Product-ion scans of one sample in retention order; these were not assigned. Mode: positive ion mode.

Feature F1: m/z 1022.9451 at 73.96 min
    611.7059 = 428
    637.7800 = 240
    639.7435 = 257
    675.7770 = 5639
    676.6182 = 272
    677.9283 = 428
    693.6458 = 203
    701.9310 = 361
    712.7620 = 211
    721.8760 = 878
    723.9916 = 464
    735.8347 = 361
    738.0309 = 186
    740.6521 = 203
    749.9588 = 423
    765.8048 = 220
    778.9759 = 189
    836.4570 = 188
    988.2572 = 191
    1005.0993 = 1902
    1006.0561 = 9999
    1006.9177 = 307

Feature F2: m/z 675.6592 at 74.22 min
    155.0567 = 646
    183.2271 = 855
    211.2618 = 814
    239.2570 = 814
    265.3206 = 666
    267.3060 = 692
    307.2548 = 9999
    323.3058 = 2142
    337.3926 = 1368
    349.3835 = 881
    369.3795 = 880
    373.3712 = 3025
    375.4409 = 1911
    405.4803 = 723
    419.5110 = 2217
    613.6729 = 903
    615.7258 = 851
    616.4650 = 731
    639.7670 = 1296
    656.7015 = 759
    657.7051 = 4521
    658.6254 = 3437

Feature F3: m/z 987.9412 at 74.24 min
    426.1492 = 1057
    525.7457 = 633
    578.6819 = 735
    579.6997 = 632
    602.6096 = 973
    603.6270 = 2165
    604.6524 = 3410
    636.6996 = 740
    659.8361 = 1017
    679.6583 = 847
    686.9568 = 1340
    687.9814 = 3500
    688.7441 = 9999
    713.7360 = 1469
    719.7805 = 802
    752.8618 = 759
    780.7708 = 891
    911.9440 = 945
    927.9594 = 1640
    929.1364 = 1101
    970.1207 = 5957
    971.0955 = 4170

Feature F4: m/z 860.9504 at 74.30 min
    96.9231 = 276
    99.0932 = 353
    111.1168 = 652
    129.8934 = 330
    134.8866 = 358
    184.0734 = 7201
    185.0770 = 906
    203.0545 = 350
    370.3762 = 503
    576.6415 = 418
    651.2225 = 334
    826.2798 = 416
    860.9532 = 9999

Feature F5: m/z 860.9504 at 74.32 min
    211.2447 = 114
    225.1913 = 210
    253.2096 = 130
    267.3279 = 152
    356.3993 = 114
    421.0320 = 100
    575.6003 = 235
    841.7474 = 211
    842.8253 = 1629
    843.9443 = 9999
    844.6005 = 191

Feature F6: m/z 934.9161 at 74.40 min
    90.8947 = 3032
    136.1657 = 2355
    184.0734 = 6470
    201.1273 = 9999
    202.1302 = 4695
    212.9574 = 2526
    221.7966 = 2696
    232.9540 = 3013
    274.2843 = 2612
    276.0021 = 2203
    276.7623 = 2839
    322.9062 = 2909
    463.8866 = 2539
    465.2222 = 3513
    634.5966 = 3796
    662.6218 = 4606
    805.4748 = 2759
    820.8930 = 2970
    907.0034 = 2603
    924.2089 = 2453

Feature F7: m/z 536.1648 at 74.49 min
    147.0657 = 1448
    149.0450 = 4777
    167.0554 = 499
    207.0311 = 131
    221.0845 = 1197
    223.0639 = 1073
    225.0432 = 283
    239.0957 = 443
    281.0514 = 9999
    297.0838 = 124
    299.0620 = 6782
    326.9665 = 1409
    341.0182 = 1606
    344.9765 = 1476
    355.0702 = 270
    359.0289 = 1094
    415.0370 = 4836
    503.1034 = 204

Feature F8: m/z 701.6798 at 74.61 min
    163.1473 = 803
    165.1577 = 562
    179.1115 = 667
    191.1545 = 856
    193.1817 = 698
    205.2170 = 633
    207.1994 = 509
    247.2526 = 1214
    261.2768 = 709
    265.2696 = 724
    275.2803 = 998
    289.3509 = 887
    303.3627 = 801
    321.3852 = 521
    323.3838 = 632
    365.3076 = 576
    373.4062 = 4719
    391.4387 = 9999
    401.4944 = 6694
    419.5158 = 8793
    683.8325 = 2301
    684.6260 = 1236

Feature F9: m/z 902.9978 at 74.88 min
    590.7474 = 2286
    591.7541 = 846
    603.6403 = 3351
    646.9171 = 817
    647.8399 = 643
    884.4024 = 838
    885.2298 = 6063
    886.0644 = 9999

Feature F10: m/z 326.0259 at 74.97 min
    222.9934 = 222
    223.9782 = 337
    224.9789 = 3232
    233.0361 = 100
    248.9741 = 125
    266.0055 = 3808
    266.9895 = 9999
    285.0031 = 113

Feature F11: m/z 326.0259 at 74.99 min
    154.1844 = 251
    159.0878 = 213
    171.1216 = 554
    183.1620 = 383
    184.1961 = 186
    223.2578 = 365
    238.2876 = 796
    242.0631 = 182
    251.1977 = 533
    262.9756 = 606
    266.0317 = 9999
    267.1153 = 3650
    268.2057 = 406
    270.2372 = 245
    280.3199 = 527
    281.2216 = 1020
    284.1705 = 407
    285.1974 = 459
    290.3633 = 1067
    291.3179 = 368
    308.2638 = 5893
    309.2596 = 1826

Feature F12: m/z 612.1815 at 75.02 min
    149.0450 = 1792
    221.0845 = 3454
    222.0849 = 960
    223.0804 = 1427
    239.0953 = 1124
    266.9993 = 990
    268.9962 = 590
    281.0508 = 1695
    282.0521 = 568
    283.0475 = 1216
    285.0091 = 1858
    286.0089 = 817
    287.0065 = 1498
    299.0624 = 1078
    301.0590 = 843
    355.0697 = 6157
    356.0704 = 3496
    357.0674 = 9999
    401.9844 = 586
    402.9835 = 1784
    417.0361 = 1283
    420.9927 = 605

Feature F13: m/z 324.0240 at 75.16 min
    123.1475 = 427
    183.9518 = 340
    206.2482 = 352
    209.1211 = 474
    224.2228 = 464
    235.2491 = 613
    243.2627 = 325
    264.1655 = 5434
    265.0132 = 9999
    266.0673 = 1944
    266.9941 = 318
    268.2581 = 532
    270.1976 = 427
    271.3271 = 290
    278.2371 = 332
    279.2446 = 653
    280.2485 = 414
    282.2021 = 530
    289.2253 = 1294
    305.2356 = 2820
    306.2746 = 9232
    307.2307 = 3235

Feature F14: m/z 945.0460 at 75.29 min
    195.2111 = 273
    197.1246 = 338
    239.1539 = 329
    309.3695 = 264
    511.6086 = 285
    531.3761 = 257
    577.4998 = 335
    643.6054 = 267
    645.8011 = 305
    671.9356 = 232
    732.0296 = 251
    782.7327 = 537
    843.2025 = 275
    869.8129 = 285
    885.4955 = 803
    887.1083 = 392
    903.2560 = 301
    909.0923 = 246
    909.8256 = 264
    926.4952 = 721
    927.3371 = 2666
    928.2097 = 9999

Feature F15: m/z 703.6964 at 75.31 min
    183.2064 = 1130
    184.0372 = 9999
    225.1963 = 790
    293.2986 = 690
    295.7097 = 698
    339.3103 = 2651
    351.4118 = 732
    364.2694 = 9193
    365.2807 = 7612
    391.4278 = 1471
    406.4565 = 564
    541.6728 = 566
    561.5563 = 573
    584.0651 = 739
    642.7440 = 665
    644.2308 = 1074
    645.5902 = 795
    668.7220 = 1489
    685.6962 = 7426
    686.7231 = 2937
    687.9215 = 627
    695.0782 = 764

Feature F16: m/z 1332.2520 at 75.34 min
    325.3153 = 1145
    588.5083 = 1071
    596.7841 = 975
    666.8513 = 1581
    667.9138 = 1022
    681.8034 = 1175
    682.6392 = 1373
    687.6547 = 1106
    693.6602 = 992
    694.7543 = 1255
    695.7025 = 1913
    713.6367 = 1156
    737.8054 = 1048
    749.9172 = 2818
    752.7928 = 1290
    901.1284 = 878
    1097.7147 = 2057
    1148.3925 = 1310
    1233.3015 = 1923
    1314.3431 = 3137
    1315.3324 = 9999
    1330.6923 = 2285

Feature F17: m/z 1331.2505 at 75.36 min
    545.7691 = 790
    665.9659 = 601
    666.9467 = 1137
    695.9001 = 993
    722.6646 = 925
    885.9424 = 829
    960.1375 = 930
    1062.9628 = 779
    1064.6339 = 1650
    1122.4252 = 632
    1158.2040 = 902
    1164.1399 = 665
    1186.6647 = 799
    1230.7529 = 628
    1242.7333 = 615
    1260.7255 = 629
    1269.4788 = 822
    1272.0201 = 665
    1295.3104 = 915
    1313.2131 = 4797
    1314.3973 = 9999
    1315.3582 = 940

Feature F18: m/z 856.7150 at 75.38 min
    183.9836 = 9999
    464.5275 = 138
    504.4301 = 136
    573.6840 = 174
    574.6009 = 193
    578.0914 = 189
    578.8044 = 139
    592.5908 = 404
    599.6616 = 538
    601.1541 = 219
    717.0103 = 138
    754.2076 = 181
    782.6844 = 163
    796.8942 = 277
    797.6943 = 259
    798.8456 = 274
    826.1706 = 890
    826.9987 = 2837
    838.1486 = 419
    839.0560 = 552
    839.7234 = 332
    848.3168 = 204

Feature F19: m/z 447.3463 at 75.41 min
    83.0951 = 147
    85.0600 = 2191
    99.0165 = 1643
    141.0221 = 8329
    148.9335 = 519
    286.9258 = 113
    287.9875 = 409
    289.1014 = 9999
    307.1351 = 3410
    429.1783 = 305
    431.1083 = 283

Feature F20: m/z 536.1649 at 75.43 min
    147.0657 = 1369
    149.0449 = 4680
    167.0556 = 564
    207.0322 = 163
    221.0845 = 1282
    223.0638 = 1052
    225.0427 = 303
    239.0950 = 341
    281.0513 = 9999
    297.0819 = 138
    299.0619 = 6406
    326.9661 = 1200
    341.0178 = 1456
    344.9767 = 1493
    355.0705 = 235
    359.0284 = 1092
    415.0370 = 4907
    503.1099 = 263

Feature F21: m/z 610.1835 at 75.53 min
    147.0656 = 226
    149.0449 = 798
    167.0559 = 116
    221.0844 = 2234
    225.0429 = 149
    239.0952 = 652
    266.9993 = 460
    281.0512 = 1440
    285.0097 = 848
    299.0618 = 950
    326.9651 = 110
    344.9768 = 155
    355.0701 = 9999
    371.1011 = 174
    373.0809 = 103
    400.9849 = 903
    415.0369 = 1058
    418.9958 = 275
    489.0564 = 387
    591.6642 = 121

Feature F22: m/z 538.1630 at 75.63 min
    147.0656 = 3232
    149.0449 = 8661
    150.0439 = 1639
    151.0416 = 2636
    167.0560 = 1133
    221.0848 = 1572
    223.0724 = 1042
    281.0511 = 9149
    282.0515 = 3916
    282.2788 = 3864
    283.0485 = 9999
    299.0622 = 6005
    300.0620 = 2331
    301.0593 = 6884
    327.9673 = 862
    328.9639 = 2595
    343.0149 = 1665
    344.9756 = 1527
    345.9768 = 840
    346.9739 = 3381
    361.0260 = 1023
    417.0336 = 3730

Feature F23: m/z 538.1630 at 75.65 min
    281.1108 = 1124
    282.1784 = 564
    283.0079 = 901
    299.2587 = 303
    504.1574 = 230
    505.1273 = 3652
    519.4230 = 283
    521.0764 = 9999

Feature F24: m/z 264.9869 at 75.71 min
    95.0854 = 140
    97.1012 = 213
    109.1005 = 208
    121.1009 = 142
    135.1173 = 197
    149.1328 = 121
    151.1482 = 129
    163.1488 = 176
    206.9751 = 118
    207.9776 = 141
    221.9928 = 1022
    222.9771 = 9999
    223.9783 = 8295
    224.9790 = 4523
    247.1661 = 155
    247.2421 = 861
    247.9718 = 301
    248.9741 = 197
    264.9871 = 7328

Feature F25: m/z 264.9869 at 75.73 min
    83.0994 = 434
    95.0814 = 717
    109.1351 = 570
    111.0720 = 529
    123.1309 = 624
    137.1762 = 889
    148.9955 = 1293
    151.1682 = 478
    163.1972 = 606
    165.1421 = 363
    177.2110 = 1008
    187.2206 = 516
    191.1955 = 641
    203.2383 = 363
    205.1592 = 879
    219.1320 = 603
    223.1617 = 376
    229.1823 = 1490
    237.2281 = 584
    246.2232 = 832
    247.1839 = 9999
    248.0607 = 537

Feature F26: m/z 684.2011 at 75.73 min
    133.0865 = 292
    147.0657 = 800
    149.0448 = 2556
    207.0329 = 962
    221.0843 = 3918
    223.0635 = 464
    225.0432 = 2536
    239.0951 = 1473
    266.9980 = 855
    281.0519 = 1601
    285.0092 = 1539
    299.0606 = 1090
    341.0175 = 9999
    341.9153 = 248
    355.0699 = 6186
    359.0284 = 7411
    400.9839 = 1310
    415.0361 = 312
    418.9932 = 303
    429.0883 = 3857
    475.0022 = 398
    569.3983 = 672

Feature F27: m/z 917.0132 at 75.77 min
    309.2405 = 530
    617.7905 = 790
    619.6286 = 550
    633.8887 = 524
    646.8326 = 655
    648.7413 = 1057
    659.4683 = 566
    782.7189 = 1247
    783.7042 = 547
    801.7829 = 958
    832.8812 = 518
    845.3774 = 708
    856.9924 = 591
    857.7473 = 2395
    858.7671 = 779
    859.6036 = 783
    885.9776 = 767
    888.2250 = 1106
    898.9423 = 4951
    900.0617 = 7743
    908.6367 = 782
    917.0112 = 9999

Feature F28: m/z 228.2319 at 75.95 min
    71.0135 = 325
    95.9725 = 301
    112.0056 = 402
    114.0533 = 296
    115.9106 = 302
    123.0857 = 353
    128.1250 = 4111
    154.1726 = 1795
    166.9382 = 269
    168.1258 = 918
    169.1373 = 972
    170.0941 = 1363
    171.0914 = 1360
    175.1725 = 489
    182.1562 = 1304
    183.1803 = 267
    186.1275 = 1060
    192.2457 = 1413
    200.1241 = 533
    210.1712 = 7255
    211.1908 = 3728
    228.2288 = 9999

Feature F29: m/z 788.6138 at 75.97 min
    183.9769 = 9999
    450.2877 = 168
    468.4197 = 214
    552.7371 = 697
    603.5587 = 416
    609.5903 = 306
    647.7439 = 654
    653.6315 = 183
    657.7254 = 463
    671.3898 = 291
    712.3687 = 196
    728.6159 = 364
    729.5082 = 688
    730.5621 = 656
    744.2940 = 169
    745.5703 = 221
    752.4816 = 550
    753.5764 = 291
    758.9985 = 233
    770.0486 = 723
    771.0262 = 1158
    771.7878 = 1883

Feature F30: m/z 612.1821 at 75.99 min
    147.0657 = 575
    149.0450 = 1692
    221.0843 = 3359
    222.0850 = 1039
    223.0810 = 1505
    239.0953 = 792
    266.9988 = 848
    268.9966 = 859
    281.0508 = 1644
    282.0513 = 562
    283.0483 = 1203
    285.0099 = 1749
    286.0100 = 796
    287.0066 = 1262
    299.0616 = 995
    301.0587 = 959
    355.0701 = 5864
    356.0702 = 3420
    357.0674 = 9999
    402.9823 = 1545
    417.0350 = 1268
    420.9919 = 620

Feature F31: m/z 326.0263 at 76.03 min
    161.0614 = 208
    172.0806 = 311
    179.2015 = 239
    202.1913 = 234
    213.2609 = 235
    237.2424 = 312
    251.1184 = 899
    256.2262 = 366
    264.2796 = 244
    265.1890 = 452
    266.0263 = 9999
    266.9687 = 4790
    267.8335 = 372
    281.3394 = 443
    284.2949 = 352
    285.1183 = 348
    289.2742 = 271
    290.0672 = 306
    291.1922 = 261
    298.2533 = 305
    308.3591 = 3852
    309.3377 = 2380

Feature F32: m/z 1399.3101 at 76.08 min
    415.4241 = 1154
    423.4994 = 1131
    451.6608 = 823
    645.7653 = 1216
    681.7994 = 1125
    829.6744 = 1306
    903.9106 = 2007
    905.9713 = 1144
    963.2496 = 909
    1078.2645 = 894
    1096.0364 = 2055
    1146.4382 = 945
    1172.3300 = 790
    1198.4335 = 910
    1245.4570 = 1142
    1258.1176 = 1238
    1282.1115 = 931
    1312.2185 = 1380
    1314.6613 = 838
    1339.1083 = 1658
    1369.7451 = 3752
    1382.3154 = 9999

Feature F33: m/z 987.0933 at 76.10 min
    301.2287 = 432
    423.8098 = 811
    576.6766 = 475
    585.4282 = 521
    601.6357 = 673
    603.5736 = 878
    631.8469 = 482
    648.8937 = 429
    659.6559 = 1226
    678.7801 = 1260
    687.8123 = 1933
    705.8284 = 746
    774.4868 = 428
    822.7780 = 624
    867.6330 = 436
    898.4108 = 571
    901.2034 = 402
    913.0170 = 710
    926.8159 = 651
    927.6000 = 453
    969.0604 = 2685
    970.0092 = 9999

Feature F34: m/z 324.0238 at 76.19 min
    95.0717 = 550
    137.1197 = 945
    168.1068 = 703
    219.2161 = 420
    220.1224 = 699
    223.1606 = 400
    236.2561 = 472
    240.1639 = 593
    246.1768 = 546
    262.2710 = 325
    263.1570 = 572
    264.0182 = 7699
    265.0072 = 6181
    266.0271 = 1654
    267.1769 = 518
    281.2192 = 560
    282.2327 = 992
    284.1363 = 520
    289.2098 = 545
    305.3152 = 2171
    306.2690 = 9999
    307.3347 = 3034

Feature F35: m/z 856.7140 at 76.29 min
    183.9886 = 9999
    184.9285 = 407
    388.0985 = 179
    469.5095 = 127
    551.6754 = 139
    573.5684 = 156
    590.7700 = 227
    592.5108 = 177
    600.6125 = 261
    711.6180 = 218
    715.9454 = 133
    726.8633 = 191
    786.7010 = 173
    794.0132 = 259
    795.7825 = 226
    796.7101 = 409
    797.7734 = 355
    798.9295 = 301
    808.8242 = 144
    820.8709 = 147
    838.6520 = 960
    839.7029 = 490

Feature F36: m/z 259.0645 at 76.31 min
    112.9957 = 313
    121.1311 = 400
    124.1591 = 226
    135.0410 = 395
    137.0000 = 1141
    147.0222 = 506
    149.0544 = 827
    152.0204 = 712
    156.9577 = 1046
    175.2087 = 712
    189.1420 = 645
    201.1364 = 1095
    213.1944 = 1078
    215.1809 = 1072
    217.0596 = 1768
    218.1389 = 676
    223.1788 = 733
    226.9994 = 527
    231.2094 = 3242
    241.2494 = 9999
    242.2213 = 1382
    243.0156 = 305

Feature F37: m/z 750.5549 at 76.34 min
    301.2826 = 2182
    302.3268 = 641
    338.4172 = 1144
    359.2272 = 821
    361.3433 = 2007
    364.2801 = 9999
    365.2418 = 482
    387.3212 = 4011
    390.2939 = 5600
    391.2661 = 320
    392.3482 = 1300
    476.5114 = 398
    602.2877 = 453
    608.5238 = 492
    609.5964 = 1916
    663.0350 = 322
    690.5374 = 686
    693.0516 = 366
    707.6473 = 1758
    714.5005 = 313
    732.6924 = 6166
    733.6965 = 649

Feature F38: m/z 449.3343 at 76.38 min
    84.9330 = 1361
    99.0636 = 671
    100.1337 = 514
    141.0760 = 2208
    142.1147 = 2052
    143.0813 = 530
    289.1863 = 603
    290.1522 = 3230
    291.1798 = 2710
    308.2019 = 1319
    309.2364 = 1087
    349.3759 = 823
    388.7041 = 635
    390.3280 = 1168
    391.2999 = 1717
    403.4148 = 1027
    407.3361 = 670
    413.3806 = 1121
    431.3975 = 9926
    432.3704 = 1510
    433.3046 = 1155
    449.3315 = 9999

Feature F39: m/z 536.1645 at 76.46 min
    147.0657 = 1339
    149.0448 = 4289
    167.0555 = 575
    207.0323 = 122
    221.0845 = 1329
    223.0636 = 1030
    225.0427 = 296
    239.0951 = 410
    281.0512 = 9999
    297.0835 = 148
    299.0617 = 6635
    326.9660 = 1165
    341.0178 = 1417
    344.9765 = 1623
    355.0696 = 303
    359.0284 = 953
    415.0368 = 5000
    503.1076 = 284

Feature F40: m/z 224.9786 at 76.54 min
    110.9299 = 425
    123.0474 = 893
    124.1004 = 620
    129.0353 = 401
    137.1055 = 550
    140.0461 = 271
    149.1247 = 315
    151.0921 = 983
    153.0458 = 504
    161.1545 = 446
    168.1612 = 548
    169.0307 = 316
    179.1939 = 1821
    181.1266 = 288
    182.2038 = 1005
    183.1266 = 1639
    184.1007 = 574
    197.1314 = 651
    207.1398 = 9999
    208.1069 = 1291
    209.0404 = 337
    211.0639 = 281

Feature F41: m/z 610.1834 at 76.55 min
    147.0657 = 387
    149.0449 = 1268
    167.0553 = 154
    221.0844 = 2854
    225.0431 = 187
    239.0951 = 884
    266.9992 = 1123
    281.0513 = 1950
    285.0098 = 2013
    296.3313 = 137
    297.3344 = 134
    299.0619 = 1376
    326.9661 = 272
    341.0174 = 106
    344.9767 = 329
    353.3983 = 125
    355.0701 = 9999
    400.9846 = 1476
    415.0370 = 1066
    418.9949 = 427
    489.0555 = 239
    591.6628 = 219

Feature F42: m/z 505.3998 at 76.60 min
    165.0966 = 445
    223.0941 = 413
    245.3094 = 403
    281.0188 = 1658
    282.0225 = 415
    283.0971 = 1763
    342.8879 = 446
    370.7609 = 517
    387.4533 = 637
    403.4174 = 798
    416.0985 = 456
    445.5274 = 1573
    447.3742 = 1068
    459.5587 = 555
    469.4602 = 1418
    470.3339 = 671
    476.6827 = 555
    487.4470 = 9999
    488.2762 = 4350
    489.3049 = 728
    496.1400 = 1256
    497.2290 = 2876

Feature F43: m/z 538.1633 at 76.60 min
    147.0657 = 2474
    149.0448 = 8095
    151.0415 = 2134
    167.0555 = 841
    221.0840 = 1492
    223.0675 = 1412
    281.0511 = 8041
    282.0514 = 4089
    282.2788 = 2617
    283.0485 = 9999
    299.0616 = 5947
    299.3064 = 911
    300.0618 = 2939
    301.0590 = 7089
    328.9629 = 1621
    343.0148 = 2357
    344.9765 = 961
    346.9739 = 2119
    361.0264 = 1335
    415.0363 = 1155
    416.0378 = 1335
    417.0347 = 9462

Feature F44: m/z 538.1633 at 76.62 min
    281.1254 = 1278
    282.1491 = 549
    283.0361 = 886
    299.0925 = 342
    300.1135 = 112
    301.0652 = 191
    478.4092 = 149
    504.5416 = 298
    505.2179 = 3286
    519.6186 = 359
    521.1598 = 9999

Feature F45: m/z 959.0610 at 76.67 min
    239.2945 = 754
    574.8570 = 1347
    576.6835 = 830
    631.7652 = 628
    647.0416 = 1539
    654.6680 = 842
    659.7327 = 2152
    687.8506 = 1038
    769.3466 = 847
    876.8249 = 705
    885.7838 = 718
    897.1121 = 678
    897.9655 = 1146
    898.7983 = 874
    900.3016 = 899
    901.0959 = 778
    913.1885 = 627
    924.0186 = 1319
    933.2079 = 600
    940.6429 = 3387
    941.4373 = 1906
    942.1017 = 9999

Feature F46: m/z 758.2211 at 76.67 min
    124.9995 = 193
    146.9827 = 190
    147.0660 = 464
    149.0448 = 1754
    184.0733 = 9999
    207.0321 = 221
    221.0843 = 1245
    225.0430 = 781
    239.0940 = 389
    266.9998 = 243
    281.0509 = 2751
    285.0108 = 403
    299.0614 = 1680
    326.9655 = 359
    341.0178 = 1987
    344.9775 = 378
    355.0706 = 1063
    359.0282 = 1471
    415.0367 = 1398
    429.0874 = 308
    466.3617 = 166
    474.9944 = 196

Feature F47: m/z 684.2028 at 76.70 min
    147.0654 = 748
    149.0449 = 2330
    167.0553 = 405
    207.0323 = 835
    221.0842 = 4238
    223.0633 = 576
    225.0430 = 2798
    239.0953 = 1639
    266.9993 = 871
    281.0510 = 1857
    285.0096 = 1615
    299.0611 = 1260
    324.9843 = 265
    341.0175 = 9999
    355.0700 = 6718
    359.0285 = 6835
    400.9841 = 1277
    415.0355 = 344
    418.9931 = 380
    429.0883 = 3806
    475.0032 = 669
    569.4064 = 610

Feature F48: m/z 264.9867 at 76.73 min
    95.0856 = 209
    97.0633 = 105
    97.1010 = 197
    109.1011 = 130
    111.1171 = 178
    121.1023 = 102
    123.1167 = 157
    125.0952 = 104
    149.1322 = 204
    163.1485 = 110
    206.9738 = 113
    207.9755 = 113
    221.9929 = 1038
    222.9772 = 9999
    223.9784 = 8451
    224.9792 = 4191
    247.1672 = 106
    247.2419 = 486
    247.9729 = 253
    248.9731 = 182
    264.9872 = 7861

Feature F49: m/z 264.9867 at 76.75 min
    81.0599 = 603
    83.0417 = 405
    97.1023 = 541
    109.0575 = 597
    123.0833 = 479
    135.1463 = 576
    137.0116 = 494
    149.0790 = 840
    155.0415 = 362
    177.1077 = 467
    191.1543 = 352
    195.2207 = 382
    205.1104 = 740
    206.1412 = 388
    207.1876 = 399
    209.1358 = 332
    219.2368 = 952
    223.0452 = 757
    229.1932 = 445
    246.2065 = 662
    247.1652 = 9999
    247.9535 = 330

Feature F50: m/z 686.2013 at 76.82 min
    147.0650 = 2097
    149.0451 = 4343
    221.0846 = 7180
    223.0807 = 1617
    225.0430 = 3339
    227.0405 = 1698
    239.0946 = 1753
    285.0093 = 2146
    299.0602 = 1469
    341.0183 = 8021
    342.0181 = 5214
    343.0158 = 9999
    355.0703 = 6010
    356.0704 = 2252
    357.0671 = 6261
    359.0284 = 5562
    360.0304 = 3206
    361.0263 = 6678
    402.9822 = 1547
    429.0890 = 3188
    431.0869 = 4655
    477.0105 = 1517

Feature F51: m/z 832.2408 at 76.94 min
    183.9973 = 8319
    185.0335 = 1328
    267.0896 = 669
    281.0151 = 2297
    285.0559 = 296
    299.1120 = 782
    326.8813 = 230
    341.0947 = 452
    355.0685 = 9999
    415.1473 = 377
    429.2010 = 1736
    503.1766 = 1777
    562.8679 = 301
    756.5674 = 288
    771.7478 = 893
    772.6794 = 756
    773.6399 = 1149
    796.7281 = 265
    803.9954 = 512
    813.8936 = 630
    814.8445 = 1033
    815.8184 = 1072

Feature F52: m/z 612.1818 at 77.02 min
    149.0449 = 2055
    221.0844 = 3220
    222.0849 = 1127
    223.0807 = 1478
    239.0950 = 1016
    266.9993 = 1171
    268.9955 = 834
    281.0513 = 1885
    282.0514 = 751
    283.0488 = 1341
    285.0099 = 2027
    286.0104 = 807
    287.0071 = 1573
    299.0616 = 1085
    301.0594 = 945
    355.0701 = 6367
    356.0705 = 3955
    357.0677 = 9999
    400.9825 = 630
    401.9850 = 649
    402.9823 = 1918
    417.0354 = 1247

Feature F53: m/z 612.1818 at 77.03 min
    221.0251 = 442
    222.0804 = 139
    223.0458 = 295
    267.0300 = 157
    268.9671 = 137
    281.0037 = 455
    282.0363 = 189
    282.9390 = 344
    355.0447 = 5810
    356.0495 = 3835
    357.0285 = 9999
    371.0815 = 385
    372.1946 = 263
    373.0474 = 490
    375.1237 = 105
    415.0794 = 113
    491.1394 = 118
    579.0381 = 801
    593.3377 = 169
    594.4085 = 224
    595.3427 = 837

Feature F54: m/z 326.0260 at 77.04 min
    222.9942 = 316
    223.9781 = 301
    224.9791 = 3601
    233.0363 = 113
    248.9738 = 148
    266.0056 = 4365
    266.9897 = 9999

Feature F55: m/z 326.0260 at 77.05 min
    110.9673 = 258
    137.0157 = 270
    149.1144 = 356
    180.9360 = 280
    183.0738 = 473
    241.1469 = 259
    251.2641 = 589
    256.2375 = 244
    264.1071 = 297
    265.9362 = 9999
    267.0523 = 5454
    268.1877 = 348
    282.2435 = 477
    283.0395 = 355
    284.0760 = 399
    285.1601 = 312
    290.3290 = 720
    291.1886 = 289
    298.2462 = 414
    307.2636 = 1393
    308.1761 = 4211
    309.2838 = 1587

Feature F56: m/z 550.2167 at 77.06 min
    95.0848 = 420
    114.9740 = 344
    147.0659 = 1439
    149.0449 = 3944
    207.0325 = 1301
    221.0845 = 9999
    225.0432 = 4325
    239.0951 = 3569
    246.0874 = 352
    264.0217 = 443
    281.0512 = 2382
    295.1032 = 1865
    299.0620 = 1824
    340.7107 = 353
    355.0690 = 603
    357.0270 = 442
    369.1208 = 1359
    393.4756 = 394
    431.9661 = 381
    453.4054 = 361
    454.6969 = 349
    491.2551 = 414

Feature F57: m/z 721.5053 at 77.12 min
    183.9664 = 9011
    433.0851 = 2617
    520.6378 = 9999
    521.5972 = 4479
    550.7186 = 2722
    570.9196 = 2060
    580.8881 = 2172
    590.7751 = 1977
    591.7969 = 3196
    595.4084 = 1922
    634.5021 = 2172
    659.4507 = 2536
    661.0415 = 2243
    661.6841 = 4026
    663.1208 = 2371
    665.3820 = 1985
    679.6747 = 1932
    685.7098 = 3251
    702.9704 = 3953
    703.8748 = 9820
    704.7986 = 4384
    705.6871 = 3650

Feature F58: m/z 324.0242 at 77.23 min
    222.9767 = 4292
    223.9787 = 336
    264.0030 = 3857
    264.9871 = 9999
    265.9897 = 823
    284.0182 = 139

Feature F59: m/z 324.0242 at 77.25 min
    124.0484 = 598
    137.1835 = 596
    140.0284 = 517
    165.0346 = 571
    180.2092 = 1172
    184.0829 = 648
    192.1573 = 498
    194.0379 = 584
    234.2531 = 496
    236.2465 = 921
    239.2150 = 515
    251.2502 = 496
    263.8920 = 7587
    265.0316 = 9396
    266.0392 = 1855
    268.2400 = 907
    282.2861 = 1841
    283.0675 = 461
    296.2579 = 585
    305.3210 = 2890
    306.2183 = 9999
    307.3234 = 1939

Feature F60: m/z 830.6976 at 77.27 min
    183.9798 = 9999
    545.3999 = 163
    573.6493 = 171
    615.6431 = 173
    645.5398 = 209
    647.7119 = 371
    651.5983 = 174
    668.8497 = 326
    679.1984 = 248
    689.1862 = 239
    689.7888 = 1084
    728.5516 = 195
    745.3822 = 561
    770.7411 = 571
    771.6785 = 336
    772.8136 = 396
    784.9623 = 139
    786.8161 = 158
    794.8959 = 201
    795.8999 = 193
    812.6719 = 1075
    813.6719 = 406

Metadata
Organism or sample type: Homo sapiens
Instrument: LTQ Orbitrap Velos
Preparation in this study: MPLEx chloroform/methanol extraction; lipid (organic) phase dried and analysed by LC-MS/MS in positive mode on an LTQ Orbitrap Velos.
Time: 12 hours
Treatment: MERS-CoV delta4b mutant infection
Method: lipidomics, positive mode
Material: Calu-3 2B4 cells
Data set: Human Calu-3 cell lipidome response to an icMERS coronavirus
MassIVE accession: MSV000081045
